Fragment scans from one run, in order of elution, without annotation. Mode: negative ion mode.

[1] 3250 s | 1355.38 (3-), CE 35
over 25%: 1907.3206	1940.3768	1920.6923	1865.5975	1051.8313	1870.9918	963.4202	604.4623	1945.5759	1964.8000	1880.2517	1845.1594	1927.6227 | up to 25%: 1918.1613	1998.1930	1994.4982	1913.3069	1989.8088

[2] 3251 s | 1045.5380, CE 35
over 25%: 1027.5178	1010.5835 | up to 25%: 1028.5826	930.4901	799.7235	572.6273	913.7072	1014.8977

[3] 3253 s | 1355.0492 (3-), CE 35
over 25%: 1970.7477	1887.5627	1954.0481	1959.2913	1986.0193	1337.8647	1313.7917	1337.0574	605.5140	1939.7025	1321.5652 | up to 25%: 1103.6661	1962.6545	1976.5480	1848.2467	1965.6169	1998.7604	1991.9027

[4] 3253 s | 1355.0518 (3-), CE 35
over 25%: 471.4887	1296.8414	1193.8342	1319.6440	992.9382	977.4475	879.2383	1336.4800	1965.5520	677.1083	1337.6624	1911.4900	1039.1929	886.5487	1938.0863 | up to 25%: 1321.0735	1907.7888	1994.2268

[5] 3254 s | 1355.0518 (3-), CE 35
over 25%: 1986.4734	1449.7845	1974.7797	1104.1552	1262.5503	1243.3866	1112.6608	1296.4298 | up to 25%: 790.3959	1945.0477	1654.7854	1995.5380	1744.2025	1475.7670	1953.2629	1297.0803	1377.1261	1939.8933

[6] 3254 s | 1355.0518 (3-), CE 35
over 25%: 1957.9352	1206.0549	1337.7053	1996.7551	1998.3943	1296.4167	1449.8510	700.4392	1987.2186 | up to 25%: 1985.6346	1959.4729	1999.1378	1338.5681	1162.7374	1919.0271	1034.6992	1093.8572	1056.7402

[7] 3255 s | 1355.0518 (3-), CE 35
over 25%: 1965.2375	1337.4578 | up to 25%: 1989.4938	1994.5634	1319.5212	1336.1880	1988.1296	1089.6318	1996.2936	1974.2416	1983.6969	1998.9130

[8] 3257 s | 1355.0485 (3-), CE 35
over 25%: 1337.8300	750.9489	1984.2826	1301.0011	960.5939	1336.4655	878.5364	961.5602	1123.7069 | up to 25%: 1641.5925	1946.8595	1964.6790	1996.7908	1338.8320	1900.7322	1966.1824	1792.7678	1319.5562

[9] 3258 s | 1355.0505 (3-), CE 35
over 25%: 1886.4290	1206.0691	1104.4514 | up to 25%: 1489.8574	1956.9059	1940.4148	1990.7449	1338.8257	724.9651	1883.8175	1034.8600	475.3488	700.5605	1320.9496	1868.4452	1935.9581	1945.4983	1850.6571

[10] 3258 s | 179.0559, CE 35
over 25%: 160.9772	88.9376	134.9823	143.1334	136.9544 | up to 25%: 131.0340	164.0191	97.0700	109.0204	86.9934	80.9904	106.9676	119.0977	159.0923	99.0371

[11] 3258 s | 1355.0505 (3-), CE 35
over 25%: 1038.6132	1986.0653	1320.7715	1884.0120	1934.2509	1012.6318 | up to 25%: 1762.7758	1961.1272	1824.6282	1768.8575

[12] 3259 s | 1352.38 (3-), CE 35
over 25%: 1992.1080	1998.8053 | up to 25%: 1963.5286	1864.9275	1849.2766	1894.0374	1792.8312	1974.2791	1961.5477	1971.2346	1619.1547	1453.8331	1250.5962	1621.6849

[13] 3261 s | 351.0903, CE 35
over 25%: 271.1604 | up to 25%: 272.2676	333.2359

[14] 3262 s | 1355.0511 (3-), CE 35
over 25%: 1205.7692	1104.3562	1533.0197	1984.9467	1232.1239	1914.9413	1338.5256	1955.8484	1245.3101	1219.9209	983.6841	1106.0497	1115.2512	1988.8571 | up to 25%: 1921.9065	1983.4169	1941.0275	1912.3132

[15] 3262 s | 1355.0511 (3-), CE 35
over 25%: 1336.9648	1338.3525	1930.3497	1999.8928	1831.8601	1858.3270 | up to 25%: 1942.6863	1054.5547	1803.5784	757.3724	1959.6477	1294.1537	1618.9030	1826.6681	1964.4550	1926.2672	1947.8938

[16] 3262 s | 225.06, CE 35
over 25%: 207.1275	178.8507 | up to 25%: 208.9626	181.2139	183.0177	166.9583	210.0340	98.9870	189.0525	177.1593	94.9603	184.0228	196.8043	152.9775	195.9769

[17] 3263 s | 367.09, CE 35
over 25%: 287.1892 | up to 25%: 349.2345	323.2388	331.3681

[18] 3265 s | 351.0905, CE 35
over 25%: 271.1410 | up to 25%: 272.1500

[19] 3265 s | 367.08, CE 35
over 25%: 287.1765 | up to 25%: 349.2361	288.1598	321.1239	323.2913	358.8952

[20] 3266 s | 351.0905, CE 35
over 25%: 271.1623	272.2319 | up to 25%: 273.2544	316.9242	315.8854	333.2974	334.0608	334.9198

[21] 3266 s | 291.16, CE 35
over 25%: 273.1628 | up to 25%: 255.2843	229.1475	272.2187	213.1585	245.1926	254.2672	134.8732	235.0497	246.9509	179.1616	233.0182	275.9139	109.0602

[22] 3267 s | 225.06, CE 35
over 25%: 207.1526	178.9808 | up to 25%: 181.1541	210.0972	209.0930	183.0214	162.9515	197.1913	188.8885	144.9109	134.9425	204.9170

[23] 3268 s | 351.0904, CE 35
over 25%: 271.1836 | up to 25%: 272.1704

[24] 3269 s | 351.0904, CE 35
over 25%: 271.1424	272.2309 | up to 25%: 334.2679	273.1710	316.1301

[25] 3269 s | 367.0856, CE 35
over 25%: 287.1790 | up to 25%: 349.1892	293.1615	323.0527	321.0628	307.0911	241.0125

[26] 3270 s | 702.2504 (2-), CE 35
over 25%: 426.7361	641.0982	672.0682	560.1327	417.7709	1282.1753 | up to 25%: 1283.3932	731.2691	427.3821	356.5526	365.4812	656.0621	681.1119	507.4216	405.2892	446.1947	262.4246	670.3413

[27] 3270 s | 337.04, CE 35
over 25%: 257.1840 | up to 25%: 293.2102	319.1285	258.0127	319.9320

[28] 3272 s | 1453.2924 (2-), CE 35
over 25%: 1435.9607 | up to 25%: 1330.4604	1385.8057	1427.1351

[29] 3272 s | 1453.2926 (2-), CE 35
over 25%: 1436.3425 | up to 25%: 1427.6305	1386.4382	1395.8654	1330.8386

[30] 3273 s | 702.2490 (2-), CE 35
over 25%: 426.6885	671.7964	417.8412	672.4899	405.2286	559.8715	640.8926	1282.5311 | up to 25%: 1120.5779	507.4001	569.4329	1283.5509	835.6116	427.3125	731.3209	641.5667	396.1799	681.1433

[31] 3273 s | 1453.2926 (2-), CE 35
over 25%: 1435.7518 | up to 25%: 1385.8955	1395.6748

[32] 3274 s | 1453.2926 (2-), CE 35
over 25%: 1436.7938 | up to 25%: 1974.2828	1424.3849	1428.1021	1331.2815	1386.8085

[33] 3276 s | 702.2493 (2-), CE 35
over 25%: 426.7769	641.1167	671.8125	672.4380	1282.5614	681.0450	417.6346 | up to 25%: 560.0330	835.5654	569.2969	1283.4591	731.2766	588.4506	356.4838	693.3511	1120.3234	611.1523	683.7149

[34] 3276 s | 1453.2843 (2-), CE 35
over 25%: 1435.9175 | up to 25%: 1330.6582	1427.3428	1395.7410

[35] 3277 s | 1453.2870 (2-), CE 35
over 25%: 1436.3123 | up to 25%: 1396.4510	1423.6353	1427.9839	1330.7046

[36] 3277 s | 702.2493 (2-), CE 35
over 25%: 671.9559	426.6837	640.8325	1283.4597	560.1021 | up to 25%: 641.5188	1282.5159	405.1889	417.6724	681.0508	365.2072	427.3468	347.0400	835.9655	672.9661	693.5715	632.0479	569.2733

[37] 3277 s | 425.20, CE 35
over 25%: 379.1416 | up to 25%: 381.2377	390.0537	253.0890	142.8658	335.6660	389.1928

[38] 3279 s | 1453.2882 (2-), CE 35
over 25%: 1435.9250 | up to 25%: 1395.9182	1423.1888	1427.4108	1385.8591

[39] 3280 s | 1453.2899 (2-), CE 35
over 25%: 1436.3995	1435.7723 | up to 25%: 1427.5717	1396.2987	1415.1445	1330.5957	1423.7158	1395.1331

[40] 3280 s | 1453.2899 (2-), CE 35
over 25%: 1435.7351 | up to 25%: 1395.8125

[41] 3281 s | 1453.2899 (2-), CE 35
over 25%: 1436.6947 | up to 25%: 1436.0844	1396.8528	1424.0356	1428.1118

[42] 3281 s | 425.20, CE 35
over 25%: 379.2042 | up to 25%: 407.2091	353.2646	253.1837	357.0363	389.2003	381.1971	407.9881

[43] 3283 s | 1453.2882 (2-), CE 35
over 25%: 1435.7018 | up to 25%: 1976.3844	1955.2118	1395.7572	1385.9834	1427.2810	1394.7112	1377.1392	1423.2394

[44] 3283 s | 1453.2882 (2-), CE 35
over 25%: 1436.5826 | up to 25%: 1396.5032	1423.9933

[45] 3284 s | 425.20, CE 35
over 25%: 379.1238 | up to 25%: 407.2317	252.9417	143.0374	389.0429	329.1910	235.0603	381.3195

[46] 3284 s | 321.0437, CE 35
over 25%: 241.1270 | up to 25%: 199.0060	303.2946

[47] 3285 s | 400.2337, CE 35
over 25%: 325.3620	382.2971	338.3931	356.3506 | up to 25%: 364.1974	281.2804	263.3085	307.2330	376.8242	383.3008	139.1027	289.3557	343.2523

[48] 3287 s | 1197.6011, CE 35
over 25%: 1179.6169	1032.5396 | up to 25%: 821.4308	733.5450	988.5432	822.5566	374.1846	1135.6594	715.3643	489.3228	804.6514	1014.3218	1050.6079

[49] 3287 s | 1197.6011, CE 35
over 25%: 1179.5444	1180.6401 | up to 25%: 1032.4814	821.4989	1033.5059	822.5474	733.3949	988.4583	374.1689	989.6290	804.4844	903.5675	489.3547	392.2094	577.3063	1135.5811	734.4012	823.6206

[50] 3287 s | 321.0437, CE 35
over 25%: 241.1324 | up to 25%: 303.1626	199.0435

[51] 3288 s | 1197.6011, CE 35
over 25%: 1180.5198	1181.5474 | up to 25%: 1033.4526	822.5001	1176.9897	821.4780	823.5664	989.5742	734.5403	1034.5798	1155.1875	374.4149	1136.7051	733.3385	804.4098	990.6473	716.6039	805.3135

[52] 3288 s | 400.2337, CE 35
over 25%: 325.3063	382.2407	338.3354	364.0597	356.3273 | up to 25%: 343.1611	263.2399	307.3463	183.0468	362.9619	357.2072	304.9843	270.8812

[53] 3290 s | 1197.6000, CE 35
over 25%: 1179.5457 | up to 25%: 1032.4806	821.4661	733.4802	988.5736	374.3740	1135.6832	1166.7499	822.4987	489.2715	804.6053	707.3369	392.2011	903.5554	689.5593	715.4866	803.5121

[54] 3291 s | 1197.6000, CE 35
over 25%: 1179.5570	1180.5635	821.4645	1032.4424 | up to 25%: 822.4487	1033.4664	733.5049	988.4961	374.2531	489.3232	1135.5427	823.3918	804.5844	989.6136	734.5314	392.2027	1136.7753	715.4484

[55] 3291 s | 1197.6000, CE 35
over 25%: 1180.5602	1181.5544	1033.4756 | up to 25%: 822.4915	989.6056	1176.7554	734.4852	823.5276	733.4778	1034.5428	821.4305	374.2846	489.2952	804.6091	392.2490	375.3646	1136.7382	716.4466

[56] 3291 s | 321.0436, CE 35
over 25%: 241.1183 | up to 25%: 199.0404

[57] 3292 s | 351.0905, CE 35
over 25%: 271.1601 | up to 25%: 272.2645	306.8801

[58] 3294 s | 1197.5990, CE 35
over 25%: 1179.5776	1032.5125 | up to 25%: 821.4904	733.5092	374.2514	988.5386	822.5751	1166.6775	1135.6991	804.4047	1178.8130	1167.7803	489.4131	392.1602	715.4638	803.5077	950.5409

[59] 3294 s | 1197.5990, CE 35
over 25%: 1179.5559	1180.6455 | up to 25%: 1032.4609	821.4100	822.4489	733.4830	1033.4812	374.2586	489.3677	988.5685	989.5422	734.5309	392.2327	1135.5769	715.4747	1167.7734	803.4823	823.4489

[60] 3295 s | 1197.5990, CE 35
over 25%: 1180.5186	1181.5676 | up to 25%: 1033.5332	822.5045	821.6890	989.6533	734.4853	1032.5726	823.4698	733.4382	1136.4805	374.2087	1034.3651	1176.6198	489.3427	490.3977	804.5353	392.2294

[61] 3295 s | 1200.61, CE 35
over 25%: 1181.5581	1182.5662	1034.5386 | up to 25%: 823.5492	1177.8452	822.3719	735.6483	990.7327	824.4333	989.8391	1033.1884	375.2397	734.3527	905.4674	392.1938	1035.5898	1155.4146	490.3755

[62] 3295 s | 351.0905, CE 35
over 25%: 271.2683 | up to 25%: 333.2938	314.0347	272.1711	315.2406	306.9890	316.1635	293.1140

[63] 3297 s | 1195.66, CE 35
over 25%: 1165.7014 | up to 25%: 1177.4207	872.5822	790.5066	662.4615	842.5422	798.7056	830.3324

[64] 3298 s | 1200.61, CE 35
over 25%: 1181.5874	1182.5994	1034.4260 | up to 25%: 1177.6472	734.4407	823.8019	822.6053	990.6202	1033.4835	1137.5525	1155.8046	690.4575	374.2293	735.4883	824.6536	392.2784	990.0026	916.4189

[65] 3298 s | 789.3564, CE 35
over 25%: 745.4616 | up to 25%: 614.3983	771.7277	577.4853	746.5248

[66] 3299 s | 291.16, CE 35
over 25%: 273.1384 | up to 25%: 255.2018	229.1709	212.9567	231.0657	247.2408	271.3301

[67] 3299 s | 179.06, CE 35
over 25%: 161.0522	134.8840	88.9299	130.8964	148.8970	113.0243	151.0737 | up to 25%: 143.0897	118.8534	123.0661	136.9384	124.8473	118.0453	136.0645

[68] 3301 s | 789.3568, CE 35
over 25%: 745.4926 | up to 25%: 427.2043	614.2838	771.5375

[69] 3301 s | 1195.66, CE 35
over 25%: 1165.6746 | up to 25%: 1177.6176	872.3131	467.3087	790.7808	791.8716	842.5165	519.2550	662.4927

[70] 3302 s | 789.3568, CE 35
over 25%: 745.4158	746.5172 | up to 25%: 427.2498	771.4702	772.4533	614.2934

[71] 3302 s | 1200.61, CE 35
over 25%: 1181.6067	1182.5869 | up to 25%: 1034.3605	822.3321	823.5701	735.4540	1033.4841	990.5548	690.4111	824.4474	489.1926	490.5049	876.8381	375.3622	734.3724	1137.5171	1176.3992	804.6660

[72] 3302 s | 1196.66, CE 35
over 25%: 1165.6672	1166.7144 | up to 25%: 872.5579	1177.6827	790.4123	791.5474	842.6053	1178.6897	873.5308	843.7295	1148.4069	775.6640	564.4979	888.2322	1150.9180	645.2142	1147.5677

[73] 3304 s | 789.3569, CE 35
over 25%: 745.4109 | up to 25%: 771.5389	427.3216

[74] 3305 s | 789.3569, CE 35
over 25%: 745.4033	746.4734 | up to 25%: 614.1848	771.7280	427.2307	772.5384	615.3526	768.6052

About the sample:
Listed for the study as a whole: food metagenome, blank sample
Acquired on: LTQ-FT (Thermo Fisher Scientific)
Run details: organism: food metagenome; food: Yogurt
Data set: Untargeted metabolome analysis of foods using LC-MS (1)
